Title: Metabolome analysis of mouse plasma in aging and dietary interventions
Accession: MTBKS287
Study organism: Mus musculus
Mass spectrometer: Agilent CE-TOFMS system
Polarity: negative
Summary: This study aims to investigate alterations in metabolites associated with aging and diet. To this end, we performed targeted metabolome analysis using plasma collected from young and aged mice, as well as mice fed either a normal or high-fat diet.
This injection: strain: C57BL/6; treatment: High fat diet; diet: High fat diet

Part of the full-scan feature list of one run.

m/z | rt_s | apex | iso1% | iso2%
61.117 | 1496 | 2.7e3 | - | -
60.229 | 1496 | 5.9e3 | - | -
92.285 | 1496 | 3.5e3 | - | -
120.817 | 1496 | 2.7e3 | - | -
180.081 | 1496 | 2.3e3 | - | -
118.964 | 1496 | 1.6e3 | - | -
62.028 | 1497 | 2.6e3 | - | -
60.256 | 1499 | 5.8e3 | - | -
60.881 | 1500 | 2.7e3 | - | -
61.545 | 1500 | 1.7e3 | - | -
194.984 | 1500 | 1.9e3 | - | -
89.024 | 1501 | 1.4e3 | - | -
119.981 | 1502 | 6.4e3 | - | -
60.306 | 1502 | 5.2e3 | - | -
92.314 | 1502 | 3.3e3 | - | -
123.993 | 1502 | 1.7e3 | - | -
120.587 | 1502 | 3.6e3 | - | -
682.025 | 1503 | 1.6e3 | - | -
61.719 | 1503 | 1.6e3 | - | -
92.132 | 1504 | 1.0e4 | - | -
58.941 | 1504 | 4.5e3 | - | -
94.016 | 1504 | 4.4e3 | - | -
120.274 | 1504 | 5.5e3 | - | -
121.201 | 1504 | 2.4e3 | - | -
65.997 | 1504 | 1.4e3 | - | -
60.166 | 1505 | 7.1e3 | - | -
60.767 | 1505 | 3.0e3 | - | -
60.401 | 1506 | 4.7e3 | - | -
120.542 | 1506 | 3.8e3 | - | -
61.090 | 1506 | 3.3e3 | - | -
106.021 | 1506 | 1.7e3 | - | -
180.029 | 1507 | 9.8e3 | - | -
58.887 | 1508 | 4.0e3 | - | -
144.995 | 1508 | 1.9e3 | - | -
58.695 | 1508 | 4.2e3 | - | -
120.951 | 1508 | 2.5e3 | - | -
61.746 | 1508 | 1.5e3 | - | -
60.817 | 1509 | 2.8e3 | - | -
60.374 | 1510 | 4.9e3 | - | -
60.491 | 1510 | 4.4e3 | - | -
120.920 | 1510 | 2.6e3 | - | -
61.308 | 1510 | 2.1e3 | - | -
120.990 | 1510 | 2.6e3 | - | -
361.073 | 1510 | 1.4e3 | - | -
77.022 | 1511 | 1.7e3 | - | -
118.856 | 1511 | 1.6e3 | - | -
118.818 | 1512 | 1.7e3 | - | -
121.554 | 1512 | 1.6e3 | - | -
61.947 | 1512 | 1.4e3 | - | -
194.984 | 1513 | 2.0e3 | - | -
121.355 | 1513 | 2.0e3 | - | -
120.830 | 1514 | 2.7e3 | - | -
121.944 | 1514 | 1.5e3 | - | -
58.749 | 1514 | 4.3e3 | - | -
61.692 | 1514 | 1.6e3 | - | -
62.080 | 1514 | 1.4e3 | - | -
124.035 | 1516 | 1.6e3 | - | -
60.808 | 1517 | 2.9e3 | - | -
120.172 | 1518 | 7.2e3 | - | -
60.355 | 1518 | 5.1e3 | - | -
121.714 | 1518 | 1.5e3 | - | -
118.211 | 1519 | 2.2e3 | - | -
75.983 | 1519 | 2.0e3 | - | -
60.224 | 1520 | 6.1e3 | - | -
60.292 | 1520 | 5.5e3 | - | -
60.202 | 1521 | 6.5e3 | - | -
60.523 | 1521 | 4.2e3 | - | -
120.517 | 1523 | 4.1e3 | - | -
61.126 | 1523 | 2.8e3 | - | -
118.388 | 1523 | 1.9e3 | - | -
120.459 | 1524 | 4.0e3 | - | -
60.872 | 1524 | 2.8e3 | - | -
124.039 | 1524 | 1.6e3 | - | -
61.737 | 1524 | 1.5e3 | - | -
60.148 | 1524 | 7.4e3 | - | -
60.184 | 1524 | 6.8e3 | - | -
92.195 | 1524 | 4.8e3 | - | -
61.094 | 1524 | 3.2e3 | - | -
120.855 | 1524 | 2.6e3 | - | -
61.395 | 1524 | 1.9e3 | - | -
60.120 | 1525 | 9.0e3 | - | -
61.372 | 1525 | 2.0e3 | - | -
59.949 | 1526 | 7.8e3 | - | -
61.194 | 1527 | 2.4e3 | - | -
194.984 | 1527 | 2.0e3 | - | -
92.604 | 1527 | 1.7e3 | - | -
123.991 | 1528 | 2.1e3 | - | -
120.172 | 1529 | 7.5e3 | - | -
119.988 | 1531 | 6.1e3 | - | -
60.414 | 1531 | 4.8e3 | - | -
92.291 | 1531 | 3.6e3 | - | -
61.746 | 1532 | 1.6e3 | - | -
61.920 | 1532 | 1.4e3 | - | -
59.909 | 1532 | 8.0e3 | - | -
124.035 | 1532 | 1.7e3 | - | -
120.964 | 1533 | 2.6e3 | - | -
118.933 | 1533 | 1.8e3 | - | -
61.957 | 1534 | 1.4e3 | - | -
92.313 | 1535 | 3.4e3 | - | -
61.637 | 1535 | 1.6e3 | - | -
92.190 | 1535 | 4.8e3 | - | -
92.549 | 1535 | 1.9e3 | - | -
60.591 | 1536 | 3.7e3 | - | -
120.173 | 1537 | 7.5e3 | - | -
92.615 | 1537 | 1.6e3 | - | -
121.663 | 1537 | 1.5e3 | - | -
120.395 | 1538 | 4.6e3 | - | -
58.900 | 1538 | 4.2e3 | - | -
122.036 | 1538 | 2.5e3 | - | -
61.153 | 1538 | 2.4e3 | - | -
62.027 | 1538 | 2.4e3 | - | -
61.199 | 1539 | 2.5e3 | - | -
121.554 | 1539 | 1.7e3 | - | -
58.789 | 1539 | 4.3e3 | - | -
682.022 | 1541 | 1.9e3 | 46 | -
118.932 | 1541 | 1.7e3 | - | -
60.184 | 1541 | 6.8e3 | - | -
60.333 | 1542 | 5.2e3 | - | -
60.731 | 1542 | 3.4e3 | - | -
118.495 | 1542 | 2.0e3 | - | -
61.728 | 1543 | 1.5e3 | - | -
150.048 | 1543 | 1.4e3 | - | -
60.708 | 1543 | 3.2e3 | - | -
121.265 | 1543 | 2.1e3 | - | -
94.991 | 1543 | 1.5e3 | - | -
58.869 | 1544 | 4.4e3 | - | -
77.023 | 1544 | 2.0e3 | - | -
92.162 | 1545 | 5.4e3 | - | -
121.143 | 1545 | 2.8e3 | - | -
121.227 | 1545 | 2.2e3 | - | -
118.590 | 1545 | 1.8e3 | - | -
118.850 | 1545 | 1.6e3 | - | -
121.176 | 1545 | 2.3e3 | - | -
92.503 | 1546 | 1.9e3 | - | -
60.836 | 1547 | 3.0e3 | - | -
59.810 | 1548 | 9.8e3 | - | -
61.472 | 1549 | 1.9e3 | - | -
106.021 | 1549 | 1.8e3 | - | -
124.035 | 1549 | 1.8e3 | - | -
60.166 | 1549 | 6.9e3 | - | -
94.016 | 1549 | 4.5e3 | - | -
92.336 | 1549 | 2.9e3 | - | -
118.084 | 1549 | 1.9e3 | - | -
120.983 | 1550 | 2.4e3 | - | -
123.989 | 1550 | 1.7e3 | - | -
144.995 | 1550 | 1.7e3 | - | -
61.577 | 1550 | 1.6e3 | - | -
118.046 | 1551 | 1.9e3 | - | -
60.310 | 1553 | 5.3e3 | - | -
58.941 | 1553 | 4.8e3 | - | -
60.138 | 1553 | 8.9e3 | - | -
123.993 | 1553 | 1.9e3 | - | -
60.238 | 1554 | 5.9e3 | - | -
65.998 | 1554 | 1.7e3 | - | -
92.604 | 1554 | 1.6e3 | - | -
61.554 | 1555 | 1.8e3 | - | -
61.436 | 1556 | 1.9e3 | - | -
121.592 | 1556 | 1.6e3 | - | -
61.636 | 1557 | 1.6e3 | - | -
118.603 | 1557 | 1.8e3 | - | -
92.224 | 1558 | 4.3e3 | - | -
60.845 | 1559 | 2.8e3 | - | -
59.846 | 1559 | 9.3e3 | - | -
61.153 | 1559 | 2.5e3 | - | -
118.933 | 1559 | 1.8e3 | - | -
60.184 | 1560 | 6.8e3 | - | -
194.989 | 1561 | 2.3e3 | - | -
58.967 | 1561 | 4.2e3 | - | -
60.727 | 1562 | 3.2e3 | - | -
118.552 | 1563 | 1.9e3 | - | -
121.611 | 1563 | 1.6e3 | - | -
89.024 | 1563 | 1.4e3 | - | -
58.802 | 1563 | 4.3e3 | - | -
60.618 | 1563 | 3.4e3 | - | -
118.343 | 1563 | 2.0e3 | - | -
118.059 | 1563 | 1.9e3 | - | -
294.988 | 1563 | 1.4e3 | - | -
58.713 | 1564 | 4.2e3 | - | -
121.521 | 1564 | 1.9e3 | - | -
120.172 | 1565 | 7.4e3 | - | -
118.578 | 1565 | 1.8e3 | - | -
60.572 | 1566 | 4.0e3 | - | -
121.714 | 1566 | 1.6e3 | - | -
121.259 | 1567 | 2.2e3 | - | -
106.024 | 1567 | 1.9e3 | - | -
62.028 | 1569 | 2.6e3 | - | -
150.048 | 1569 | 1.4e3 | - | -
118.280 | 1569 | 2.2e3 | - | -
58.937 | 1570 | 4.6e3 | - | -
144.995 | 1571 | 1.8e3 | - | -
60.116 | 1571 | 9.0e3 | - | -
120.983 | 1571 | 2.2e3 | - | -
294.982 | 1571 | 1.5e3 | - | -
92.162 | 1572 | 5.5e3 | - | -
58.789 | 1572 | 4.2e3 | - | -
60.963 | 1572 | 2.6e3 | - | -
118.927 | 1572 | 1.7e3 | - | -
58.967 | 1573 | 4.4e3 | - | -
58.749 | 1573 | 4.2e3 | - | -
60.717 | 1573 | 3.2e3 | - | -
58.941 | 1574 | 4.7e3 | - | -
60.645 | 1575 | 3.4e3 | - | -
61.090 | 1575 | 3.1e3 | - | -
58.507 | 1575 | 2.4e3 | - | -
60.550 | 1575 | 3.9e3 | - | -
92.133 | 1576 | 9.9e3 | - | -
58.829 | 1576 | 4.2e3 | - | -
118.166 | 1576 | 1.9e3 | - | -
60.166 | 1577 | 7.2e3 | - | -
92.257 | 1578 | 4.0e3 | - | -
118.046 | 1578 | 1.9e3 | - | -
61.645 | 1578 | 1.6e3 | - | -
60.202 | 1579 | 6.5e3 | - | -
58.972 | 1579 | 4.3e3 | - | -
58.591 | 1579 | 3.5e3 | - | -
61.774 | 1579 | 1.5e3 | - | -
118.971 | 1579 | 1.7e3 | - | -
58.695 | 1580 | 4.0e3 | - | -
58.713 | 1580 | 3.9e3 | - | -
61.819 | 1580 | 1.4e3 | - | -
120.408 | 1581 | 4.4e3 | - | -
60.184 | 1581 | 6.6e3 | - | -
61.208 | 1582 | 2.4e3 | - | -
60.731 | 1583 | 3.1e3 | - | -
61.172 | 1583 | 2.5e3 | - | -
61.263 | 1583 | 2.2e3 | - | -
61.427 | 1583 | 1.9e3 | - | -
106.021 | 1583 | 1.8e3 | - | -
61.477 | 1583 | 1.8e3 | - | -
60.428 | 1584 | 4.2e3 | - | -
58.918 | 1584 | 4.0e3 | - | -
120.830 | 1584 | 2.7e3 | - | -
60.491 | 1585 | 4.2e3 | - | -
118.009 | 1585 | 1.7e3 | - | -
123.989 | 1585 | 2.1e3 | - | -
77.022 | 1585 | 1.6e3 | - | -
118.198 | 1586 | 2.0e3 | - | -
118.223 | 1586 | 1.9e3 | - | -
121.624 | 1586 | 1.6e3 | - | -
94.991 | 1586 | 1.5e3 | - | -
59.895 | 1587 | 8.3e3 | - | -
58.616 | 1588 | 4.0e3 | - | -
60.573 | 1588 | 3.6e3 | - | -
59.796 | 1589 | 9.9e3 | - | -
60.785 | 1590 | 2.9e3 | - | -
60.468 | 1592 | 4.1e3 | - | -
60.166 | 1593 | 7.0e3 | - | -
120.753 | 1593 | 3.1e3 | - | -
118.742 | 1593 | 1.8e3 | - | -
118.831 | 1593 | 1.6e3 | - | -
194.989 | 1594 | 1.9e3 | - | -
123.993 | 1594 | 1.9e3 | - | -
61.094 | 1595 | 3.3e3 | - | -
682.021 | 1595 | 1.9e3 | - | -
61.326 | 1595 | 2.1e3 | - | -
58.971 | 1596 | 4.5e3 | - | -
106.021 | 1596 | 2.0e3 | - | -
121.470 | 1596 | 1.9e3 | - | -
60.586 | 1597 | 3.6e3 | - | -
120.855 | 1598 | 2.9e3 | - | -
121.714 | 1598 | 1.4e3 | - | -
61.801 | 1599 | 1.5e3 | - | -
60.722 | 1599 | 3.2e3 | - | -
60.940 | 1599 | 2.6e3 | - | -
118.489 | 1599 | 1.7e3 | - | -
134.047 | 1600 | 2.4e3 | - | -
106.025 | 1600 | 1.6e3 | - | -
121.676 | 1600 | 1.5e3 | - | -
92.133 | 1601 | 1.0e4 | - | -
60.854 | 1601 | 2.7e3 | - | -
121.136 | 1601 | 2.7e3 | - | -
92.397 | 1601 | 2.6e3 | - | -
118.806 | 1601 | 1.6e3 | - | -
121.855 | 1602 | 1.4e3 | - | -
119.891 | 1603 | 7.7e3 | - | -
61.737 | 1603 | 1.6e3 | - | -
121.360 | 1603 | 1.9e3 | - | -
58.678 | 1604 | 4.1e3 | - | -
94.015 | 1605 | 4.1e3 | - | -
121.509 | 1605 | 1.8e3 | - | -
60.940 | 1605 | 2.5e3 | - | -
123.992 | 1605 | 2.2e3 | - | -
77.023 | 1605 | 1.4e3 | - | -
194.988 | 1606 | 2.0e3 | - | -
61.454 | 1606 | 1.7e3 | - | -
118.198 | 1607 | 2.0e3 | - | -
118.438 | 1607 | 1.8e3 | - | -
92.514 | 1607 | 1.8e3 | - | -
60.537 | 1607 | 3.9e3 | - | -
194.984 | 1607 | 2.0e3 | - | -
60.112 | 1608 | 8.8e3 | - | -
58.945 | 1608 | 4.7e3 | - | -
60.749 | 1608 | 3.0e3 | - | -
117.946 | 1608 | 1.4e3 | - | -
120.172 | 1609 | 7.1e3 | - | -
121.598 | 1609 | 1.6e3 | - | -
61.426 | 1609 | 2.0e3 | - | -
121.688 | 1609 | 1.5e3 | - | -
118.248 | 1610 | 2.0e3 | - | -
61.486 | 1610 | 1.9e3 | - | -
106.021 | 1610 | 1.9e3 | - | -
117.984 | 1610 | 1.6e3 | - | -
61.372 | 1611 | 2.0e3 | - | -
118.933 | 1611 | 1.8e3 | - | -
92.269 | 1612 | 3.6e3 | - | -
121.214 | 1612 | 2.3e3 | - | -
92.246 | 1613 | 4.0e3 | - | -
61.682 | 1614 | 1.6e3 | - | -
60.717 | 1615 | 3.2e3 | - | -
60.876 | 1615 | 2.8e3 | - | -
60.545 | 1615 | 4.0e3 | - | -
194.984 | 1615 | 2.0e3 | - | -
124.035 | 1615 | 1.7e3 | - | -
118.692 | 1615 | 1.6e3 | - | -
121.624 | 1615 | 1.6e3 | - | -
61.450 | 1616 | 1.8e3 | - | -
94.992 | 1616 | 1.7e3 | - | -
60.184 | 1617 | 6.8e3 | - | -
58.589 | 1617 | 3.5e3 | - | -
60.121 | 1617 | 8.9e3 | - | -
120.173 | 1618 | 7.4e3 | - | -
92.336 | 1619 | 3.0e3 | - | -
120.997 | 1620 | 2.5e3 | - | -
92.190 | 1621 | 4.6e3 | - | -
58.678 | 1621 | 4.0e3 | - | -
60.166 | 1622 | 6.8e3 | - | -
60.229 | 1622 | 5.9e3 | - | -
94.015 | 1622 | 4.0e3 | - | -
61.509 | 1622 | 1.8e3 | - | -
119.771 | 1623 | 1.0e4 | - | -
60.292 | 1623 | 5.4e3 | - | -
120.792 | 1623 | 3.0e3 | - | -
61.244 | 1623 | 2.3e3 | - | -
157.038 | 1624 | 2.8e3 | - | -
194.989 | 1624 | 2.2e3 | - | -
61.554 | 1624 | 1.7e3 | - | -
61.874 | 1624 | 1.4e3 | - | -
118.915 | 1625 | 1.7e3 | - | -
58.941 | 1625 | 4.6e3 | - | -
60.184 | 1626 | 7.0e3 | - | -
120.983 | 1627 | 2.4e3 | - | -
91.037 | 1627 | 1.7e3 | - | -
92.190 | 1627 | 4.6e3 | - | -
60.477 | 1627 | 4.4e3 | - | -
61.190 | 1627 | 2.4e3 | - | -
121.284 | 1627 | 2.2e3 | - | -
118.110 | 1627 | 1.9e3 | - | -
58.914 | 1628 | 4.0e3 | - | -
61.213 | 1629 | 2.3e3 | - | -
62.028 | 1629 | 2.2e3 | - | -
61.682 | 1629 | 1.6e3 | - | -
120.173 | 1629 | 7.4e3 | - | -
60.410 | 1629 | 4.7e3 | - | -
682.019 | 1629 | 1.6e3 | - | -
58.767 | 1631 | 4.2e3 | - | -
118.964 | 1631 | 1.8e3 | - | -
62.071 | 1631 | 1.5e3 | - | -
92.380 | 1631 | 2.7e3 | - | -
294.981 | 1631 | 1.6e3 | - | -
61.792 | 1631 | 1.5e3 | - | -
119.694 | 1632 | 1.1e4 | - | -
118.071 | 1632 | 2.0e3 | - | -
60.247 | 1633 | 5.8e3 | - | -
61.381 | 1633 | 2.0e3 | - | -
121.483 | 1634 | 1.8e3 | - | -
77.022 | 1634 | 1.4e3 | - | -
121.727 | 1635 | 1.6e3 | - | -
58.909 | 1635 | 4.2e3 | - | -
58.731 | 1635 | 4.1e3 | - | -
59.913 | 1636 | 8.1e3 | - | -
60.854 | 1636 | 2.7e3 | - | -
118.223 | 1636 | 2.0e3 | - | -
118.527 | 1636 | 1.7e3 | - | -
61.614 | 1636 | 1.7e3 | - | -
118.558 | 1637 | 1.8e3 | - | -
118.692 | 1637 | 1.6e3 | - | -
94.016 | 1637 | 4.4e3 | - | -
92.132 | 1638 | 1.1e4 | - | -
92.313 | 1638 | 3.2e3 | - | -
61.190 | 1638 | 2.3e3 | - | -
119.974 | 1639 | 6.7e3 | - | -
118.736 | 1639 | 1.8e3 | - | -
122.047 | 1639 | 2.7e3 | - | -
61.536 | 1639 | 1.7e3 | - | -
118.881 | 1639 | 1.7e3 | - | -
58.611 | 1640 | 3.9e3 | - | -
121.175 | 1641 | 2.3e3 | - | -
61.545 | 1641 | 1.6e3 | - | -
118.838 | 1641 | 1.6e3 | - | -
123.990 | 1641 | 1.5e3 | - | -
61.431 | 1642 | 1.9e3 | - | -
60.116 | 1643 | 9.1e3 | - | -
157.038 | 1643 | 3.1e3 | - | -
92.638 | 1643 | 1.5e3 | - | -
120.881 | 1643 | 2.6e3 | - | -
60.917 | 1643 | 2.5e3 | - | -
118.881 | 1643 | 1.6e3 | - | -
118.394 | 1644 | 2.0e3 | - | -
59.941 | 1646 | 7.7e3 | - | -
60.337 | 1646 | 5.2e3 | - | -
